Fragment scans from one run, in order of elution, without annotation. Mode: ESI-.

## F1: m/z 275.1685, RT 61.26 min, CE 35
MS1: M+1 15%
230.8789:2 239.1281:1 255.0110:1 257.3180:100

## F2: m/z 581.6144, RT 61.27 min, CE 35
268.9788:20 281.0786:35 330.8484:68 381.1457:29 431.6537:34 491.2599:20 494.1173:29 494.9221:29 509.8242:13 513.0515:18 535.0876:37 535.8339:20 537.3395:34 545.3849:26 551.2428:41 562.9785:75 563.7142:100 572.1912:16

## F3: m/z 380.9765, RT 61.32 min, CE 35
119.0911:29 211.0593:12 231.0725:27 236.9481:16 274.9469:14 282.9684:29 285.2148:26 292.3348:12 301.2548:15 313.0280:13 323.2679:21 337.1048:91 339.3007:12 342.3593:13 351.3135:11 361.1251:27 362.2679:86 363.0405:100

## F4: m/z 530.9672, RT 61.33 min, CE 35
169.1578:36 281.0801:88 331.2599:63 381.1263:45 383.1932:47 427.4243:48 434.1737:47 451.4645:30 462.9675:56 468.9780:36 471.4886:50 484.2781:66 485.0699:37 487.0134:100 490.9221:24 495.5110:28 511.4840:77 513.3192:44

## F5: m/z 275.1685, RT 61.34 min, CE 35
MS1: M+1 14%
213.1417:1 230.9095:1 257.2235:100 259.2613:4

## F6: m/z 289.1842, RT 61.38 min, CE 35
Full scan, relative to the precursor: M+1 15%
175.1221:2 187.0125:1 192.9953:1 271.2068:100 273.1656:3

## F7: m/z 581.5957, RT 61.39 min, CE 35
281.1633:59 319.1601:37 331.3668:37 391.2230:32 423.9875:48 438.3344:36 473.1794:41 491.3793:42 501.3581:41 513.3039:38 517.2283:33 534.5825:100 536.1161:45 537.1518:57 537.7656:32 561.2819:83 562.7662:45 563.6456:76

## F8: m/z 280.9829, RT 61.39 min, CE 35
124.1132:6 126.0750:2 161.0793:3 165.1498:4 193.1851:2 205.1288:2 209.0840:3 211.0035:3 213.0723:5 225.0090:2 234.7682:9 236.9515:80 238.1522:7 253.0160:7 261.0018:2 263.1340:71 265.1511:100 265.8046:2

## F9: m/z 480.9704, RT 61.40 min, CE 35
245.2463:18 268.0473:23 280.9969:38 315.3105:11 331.0825:22 363.2374:34 377.4084:10 392.3058:20 407.4861:10 413.4138:21 419.4606:21 429.4707:14 434.1646:53 435.0298:48 436.3914:16 437.2268:16 444.2595:12 462.7321:100

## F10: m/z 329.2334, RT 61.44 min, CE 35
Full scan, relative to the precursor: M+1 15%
171.0405:66 183.0676:8 193.1131:7 195.2489:5 197.2097:6 199.0626:7 201.0494:9 209.2353:4 211.2177:69 229.2773:88 267.2162:15 283.2971:5 285.1177:27 288.7665:4 291.3643:11 309.2805:19 311.2529:100 313.0414:7

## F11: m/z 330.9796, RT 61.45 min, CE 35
171.1561:8 172.0467:12 211.9170:2 229.0181:6 230.2133:11 234.9832:9 269.3098:17 270.2176:4 285.0862:10 285.9042:3 287.2043:6 294.2265:11 295.2432:7 297.3371:2 310.0466:3 312.3135:30 313.2186:100 313.8927:2

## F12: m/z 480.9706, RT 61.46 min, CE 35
168.9280:27 245.2579:32 281.1100:61 330.9664:100 357.3363:34 369.3891:16 409.2623:24 419.1336:15 434.5199:81 435.3304:18 436.3855:19 437.3478:33 443.4518:19 445.0160:46 447.1805:27 462.2730:25 463.2438:57 472.2007:22

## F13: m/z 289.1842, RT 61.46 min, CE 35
221.0851:1 243.2497:1 245.1811:3 268.9264:1 271.2179:100 273.1772:2

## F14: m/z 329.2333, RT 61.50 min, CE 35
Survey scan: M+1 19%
139.1374:4 155.0635:3 171.1352:41 183.0554:5 199.1211:6 201.1221:4 211.1923:52 229.2352:83 239.2700:3 266.9402:3 269.2988:9 283.1626:5 285.1412:14 291.1630:2 293.2811:46 309.3092:11 311.2870:100 313.3605:5

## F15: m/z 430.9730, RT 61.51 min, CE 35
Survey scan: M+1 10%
169.0562:47 204.8617:34 231.1183:17 261.2301:20 273.2290:28 281.0472:77 284.1042:44 373.3304:27 384.2714:81 385.2820:100 387.2579:68 391.2873:23 392.2814:63 394.2706:60 411.0383:17 412.4824:75 413.3340:68 414.1539:24

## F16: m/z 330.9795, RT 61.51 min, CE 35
171.0674:14 172.1842:12 210.9328:17 212.1985:13 229.1445:26 230.2609:44 235.0184:12 268.3343:6 269.2773:4 271.1546:4 284.9772:7 287.2596:12 290.9878:6 293.1656:5 294.2789:29 295.1220:15 312.2594:37 313.3063:100

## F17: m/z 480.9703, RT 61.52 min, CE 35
220.1963:25 227.0977:17 245.1544:16 268.9497:21 280.9792:100 331.1811:32 367.2654:14 381.2357:25 393.4391:18 417.3496:36 421.0363:41 422.1293:19 434.3633:98 435.0736:29 437.1323:72 441.2557:31 461.1184:68 463.3120:18

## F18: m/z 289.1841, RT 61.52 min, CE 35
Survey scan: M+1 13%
245.0890:2 258.9003:1 269.9545:1 271.2541:100 273.1445:3

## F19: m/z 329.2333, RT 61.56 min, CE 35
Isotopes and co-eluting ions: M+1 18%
157.1074:3 171.1449:59 183.2160:4 185.2191:5 193.2360:4 197.1586:4 199.2098:3 201.0715:5 209.0890:7 211.1595:56 229.2474:100 267.2745:4 283.2955:2 285.1893:7 291.2769:5 293.2994:69 309.2856:14 311.2404:95

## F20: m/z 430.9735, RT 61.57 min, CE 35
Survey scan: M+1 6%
168.9972:31 217.2529:21 231.0192:18 258.1038:18 280.9121:42 347.1451:21 362.2235:16 371.2567:46 373.2101:35 381.7201:37 384.8793:100 386.3699:92 392.2343:21 394.3875:28 412.2657:91 413.2691:37 415.4176:27 416.0327:24

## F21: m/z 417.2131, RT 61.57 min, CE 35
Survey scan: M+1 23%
134.8817:8 169.2134:12 173.1162:38 187.1585:100 247.0784:80 248.8917:11 259.1400:10 261.1406:60 315.3111:13 331.2525:10 345.3260:12 345.9383:10 348.8263:12 353.1818:10 371.2822:54 372.8864:14 399.2927:27 400.3733:11

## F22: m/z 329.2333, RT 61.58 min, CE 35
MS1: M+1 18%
171.1364:83 172.1728:36 194.0306:12 201.1710:6 202.2405:8 211.0084:45 212.2105:60 214.1193:5 229.1657:100 230.2026:95 234.9511:14 270.2103:8 284.9725:6 286.1652:15 293.2489:25 310.3418:26 312.2229:79 312.9911:5

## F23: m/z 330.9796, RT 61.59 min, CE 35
143.1250:7 157.0346:5 171.1270:32 172.0677:14 184.1765:4 186.0542:6 211.1648:23 212.1844:36 230.2777:51 235.1134:8 269.1466:9 284.9729:9 287.0461:11 294.3004:46 295.2358:23 310.2637:7 312.3059:94 313.3197:100

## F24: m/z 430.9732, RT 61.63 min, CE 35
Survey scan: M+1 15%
168.9679:56 171.1208:16 191.0075:13 270.7089:13 281.1644:39 283.1647:17 343.1226:24 369.0140:13 371.2988:46 384.2464:23 385.3385:54 386.1978:42 387.1156:47 394.3047:37 412.4922:100 413.3338:79 414.4659:15 420.9709:24

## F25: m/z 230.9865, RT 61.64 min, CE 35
75.0098:4 118.9550:3 124.9029:3 153.1483:4 158.9563:6 167.0977:3 167.7953:3 168.9678:4 171.1759:13 185.0592:20 187.1199:41 195.0465:8 197.0346:9 200.9281:21 203.1965:4 212.9956:100

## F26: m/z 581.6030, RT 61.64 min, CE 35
219.1781:23 251.2293:16 381.2134:58 459.8302:26 467.3144:26 483.2127:15 486.4004:45 493.3651:35 496.9081:20 517.1707:37 519.1827:20 522.2164:21 534.7861:100 535.6567:36 537.1420:39 546.1113:21 571.2102:47 572.9418:67

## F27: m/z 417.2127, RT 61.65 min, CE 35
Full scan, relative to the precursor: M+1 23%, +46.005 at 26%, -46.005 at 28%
169.8416:12 173.0546:36 187.1512:12 243.2924:8 247.2628:100 261.2417:69 280.9941:15 289.2759:21 301.3229:31 329.2948:14 339.3438:11 353.4229:16 371.1474:75 372.1799:11 373.2708:23 381.2522:19 389.0073:8 399.3889:27

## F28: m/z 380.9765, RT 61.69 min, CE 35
168.9272:17 217.0652:17 227.2326:13 233.2928:26 253.1916:18 276.3305:9 280.9012:22 319.1169:28 320.9012:6 323.2977:9 335.0938:47 337.2875:51 340.8895:20 345.3098:10 353.3928:17 355.2134:7 361.0697:52 363.3223:100

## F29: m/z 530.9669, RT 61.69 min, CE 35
281.0591:57 331.1252:100 343.4056:32 381.0555:41 387.2327:21 404.7120:25 431.1175:26 433.5089:22 434.3977:48 442.1700:24 470.5062:25 484.9272:65 494.3863:37 501.4302:50 510.9680:35 512.1310:21 513.2021:25 521.2335:37

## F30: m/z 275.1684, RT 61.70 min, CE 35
230.9220:2 255.1014:1 257.1976:100 259.2493:2

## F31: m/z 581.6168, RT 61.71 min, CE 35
219.1693:19 281.0994:23 330.9332:64 353.1315:34 373.3707:38 381.2629:41 382.2715:28 431.3148:18 485.1432:25 518.0876:22 534.6885:23 535.3354:42 537.2504:37 543.1646:17 545.5547:36 563.5228:100 564.5270:31 572.7905:40

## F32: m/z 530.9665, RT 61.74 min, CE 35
195.0719:27 269.7585:29 280.9114:20 331.0944:70 381.1055:100 402.7725:20 416.6507:28 434.4769:19 439.5289:18 452.5447:48 478.9233:33 484.7137:29 485.3713:49 487.1360:65 495.1104:26 499.8325:33 513.1290:36 521.9262:30

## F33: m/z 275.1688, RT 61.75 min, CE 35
230.9916:2 245.1356:1 257.2468:100 259.1623:4

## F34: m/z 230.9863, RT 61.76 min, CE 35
88.9334:4 113.0971:4 124.8586:19 149.0572:5 151.0603:7 159.0207:7 163.1493:4 169.0180:17 171.0342:5 185.1675:11 187.0235:28 189.1318:6 195.1099:9 203.2400:9 212.2106:12 213.1089:100 215.2706:19 216.0609:4

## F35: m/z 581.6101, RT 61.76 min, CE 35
222.9383:29 280.8760:15 319.1235:15 331.0520:37 381.0880:21 450.9100:21 488.8897:39 491.3293:37 497.6981:16 513.1121:100 535.2869:88 536.0185:65 537.1152:49 541.3044:20 545.8825:23 559.5587:59 562.8455:47 563.9868:64

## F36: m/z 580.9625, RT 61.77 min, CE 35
281.1425:41 331.1215:14 381.0872:35 389.3478:17 397.4384:25 431.1875:16 461.5015:16 487.3619:17 489.0331:17 507.3217:17 508.9611:16 513.0906:21 534.4139:39 535.2646:24 542.2407:16 544.5171:22 562.6519:100 563.6584:24

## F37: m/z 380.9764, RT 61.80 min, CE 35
144.1444:12 169.1331:26 231.1472:23 233.1157:8 234.2962:10 261.2304:7 282.2018:17 284.7051:22 287.3077:10 301.2191:14 313.3141:12 319.0146:16 321.1082:7 335.0368:48 336.6649:63 337.3811:28 362.2995:55 363.2206:100

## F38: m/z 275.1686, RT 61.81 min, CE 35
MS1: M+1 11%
231.0849:3 255.0885:1 257.2258:100

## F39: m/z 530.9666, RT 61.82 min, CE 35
231.0970:26 271.2157:22 281.0660:42 325.2692:24 331.1430:77 381.0378:33 389.0884:38 411.1503:28 454.6971:25 469.2546:21 470.9587:29 485.0606:100 487.3144:31 494.1122:53 511.2631:56 512.2684:49 513.3646:65 515.4352:31

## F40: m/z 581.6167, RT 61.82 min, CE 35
219.0234:47 229.1783:22 243.2041:20 319.0311:27 321.2858:37 327.6578:24 331.1332:72 332.1281:33 380.9398:55 477.0941:24 491.2165:23 493.1751:20 494.7617:18 535.4963:42 549.4697:25 562.1052:88 563.3902:100 564.4578:31

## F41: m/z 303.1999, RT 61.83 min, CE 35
241.0766:2 243.2425:2 251.1541:3 257.1738:1 259.1888:2 274.9832:1 283.2542:1 285.2553:100

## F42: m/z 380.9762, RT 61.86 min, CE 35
119.0197:34 252.1259:13 254.0629:12 257.1947:9 276.9575:12 295.2023:13 299.0472:14 312.9777:36 319.2390:10 328.9496:34 336.2688:36 337.2300:50 338.3183:10 341.1252:32 344.2896:10 361.4483:28 362.1704:28 363.3087:100

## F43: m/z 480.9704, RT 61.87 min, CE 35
152.8961:19 168.9362:79 212.9151:27 230.9543:25 245.1506:35 273.3301:18 279.2726:16 281.0230:26 331.1402:46 333.2071:32 376.4100:18 434.4007:26 435.3594:100 436.3604:36 443.3801:18 445.3264:26 462.5579:27 463.3546:64

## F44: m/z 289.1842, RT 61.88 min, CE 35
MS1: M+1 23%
245.0649:3 261.2885:2 271.1816:100 273.2388:3

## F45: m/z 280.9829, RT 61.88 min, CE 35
99.0896:2 152.9555:5 196.9919:2 207.2400:2 219.0176:4 219.7879:3 221.1471:5 235.9437:2 236.9562:53 238.8885:2 241.2922:6 252.7888:4 261.2240:2 263.1108:100 265.1570:85 266.1617:4 274.9808:2

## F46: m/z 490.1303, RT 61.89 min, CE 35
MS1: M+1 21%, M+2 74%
283.3208:3 314.3023:3 362.4429:5 382.0727:3 393.3065:4 405.1260:3 410.3352:2 412.4750:5 444.1882:10 448.2157:4 452.3632:2 454.3144:100 455.3220:3 460.4225:3 467.3903:2 470.0451:8 471.9587:7 481.4333:4

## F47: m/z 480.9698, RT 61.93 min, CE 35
169.0895:37 193.8478:26 245.1328:44 273.1902:28 281.1587:28 331.1579:100 333.2485:66 365.1198:50 385.0672:28 413.2545:59 434.8181:56 436.7907:43 441.2213:26 445.2854:28 450.7587:57 453.2049:40 462.5328:90 463.2014:93

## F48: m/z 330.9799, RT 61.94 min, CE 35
171.0493:39 172.1118:42 173.2054:9 185.1022:5 210.0946:6 211.1131:20 212.2402:35 229.1452:45 230.1939:61 234.9854:7 269.3070:8 284.9464:11 293.1638:6 294.3296:51 295.2075:22 310.3467:9 312.3481:100 313.2239:77

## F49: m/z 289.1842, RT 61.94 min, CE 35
245.2135:3 271.2727:100 273.2104:4

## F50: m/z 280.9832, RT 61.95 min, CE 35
112.9344:6 123.0941:2 134.9450:1 154.1913:3 163.2109:4 183.1177:2 193.1411:2 194.0394:1 213.2319:5 222.9666:5 235.0877:7 237.1080:49 239.2131:5 263.1416:62 265.0991:100

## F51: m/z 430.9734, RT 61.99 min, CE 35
146.0944:19 161.0555:30 169.0878:100 274.9813:16 281.0189:85 299.3544:29 343.3055:40 365.2794:20 371.1137:42 385.3978:46 386.8614:22 391.1598:29 392.2004:31 410.9845:19 412.1187:70 413.2148:79 414.3202:27 422.2079:50

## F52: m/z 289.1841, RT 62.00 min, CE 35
245.0945:2 271.1825:100 273.2109:5

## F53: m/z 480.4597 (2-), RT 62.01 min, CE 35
169.1706:19 219.0269:29 231.2146:17 245.2015:27 259.1940:15 281.1609:100 297.4733:14 331.0219:23 397.2713:19 413.0525:51 433.8143:15 435.2400:95 437.0675:30 444.3902:41 445.2133:28 451.2545:14 462.5862:31 463.4377:17

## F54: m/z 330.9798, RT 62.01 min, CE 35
171.0103:40 172.0901:50 173.1822:3 202.2100:4 211.1754:12 212.1344:21 218.2157:5 229.2880:27 230.1363:48 231.2247:7 235.0815:7 269.3010:15 284.9127:8 287.0444:8 295.3552:13 310.3561:11 312.2508:60 313.2800:100

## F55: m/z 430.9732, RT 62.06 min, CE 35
168.9239:85 230.9684:17 269.1557:16 281.1009:100 285.0817:12 340.8739:15 344.7503:34 371.4257:16 372.9457:19 383.9845:19 385.0039:37 387.2039:19 395.3143:25 403.1977:21 411.1563:26 412.4940:51 413.3545:98 414.7650:18

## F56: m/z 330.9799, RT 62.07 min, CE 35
129.1048:7 171.1081:67 172.0030:47 184.0628:6 185.1178:7 211.1945:17 212.1691:41 229.2332:35 230.2466:68 231.1478:10 284.8374:16 286.1859:6 287.1189:19 294.3219:44 295.2741:14 310.1666:18 311.2094:6 313.3641:100

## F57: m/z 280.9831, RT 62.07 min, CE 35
97.0730:1 130.8306:2 143.1266:2 150.8998:3 218.2134:7 219.1798:4 223.1873:2 234.8709:16 236.9731:76 239.0453:1 248.9201:3 252.2455:7 263.2133:96 264.1013:2 265.0898:100

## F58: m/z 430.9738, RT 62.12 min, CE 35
169.0769:16 231.1079:18 280.9440:47 283.1630:23 289.3070:22 327.1766:48 340.1018:18 341.0410:25 362.7528:15 373.4500:15 384.3474:16 385.3192:100 387.0359:76 391.4706:19 394.3575:16 395.2359:25 412.6649:97 415.0782:35

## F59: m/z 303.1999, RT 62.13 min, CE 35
259.0415:2 285.2108:100 287.2982:3

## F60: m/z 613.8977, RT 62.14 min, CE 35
279.0452:26 316.0265:33 326.2717:18 408.3734:17 485.6536:29 502.2390:18 524.8334:35 525.5804:16 553.3902:14 567.6921:37 568.4159:23 569.4658:37 570.2656:55 578.0274:22 593.4457:100 594.0469:31 595.2082:25 605.5789:26

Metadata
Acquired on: LTQ-FT (Thermo Fisher Scientific)
This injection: blank or medium control
Dataset: LC-MS analysis of parsley
Accession: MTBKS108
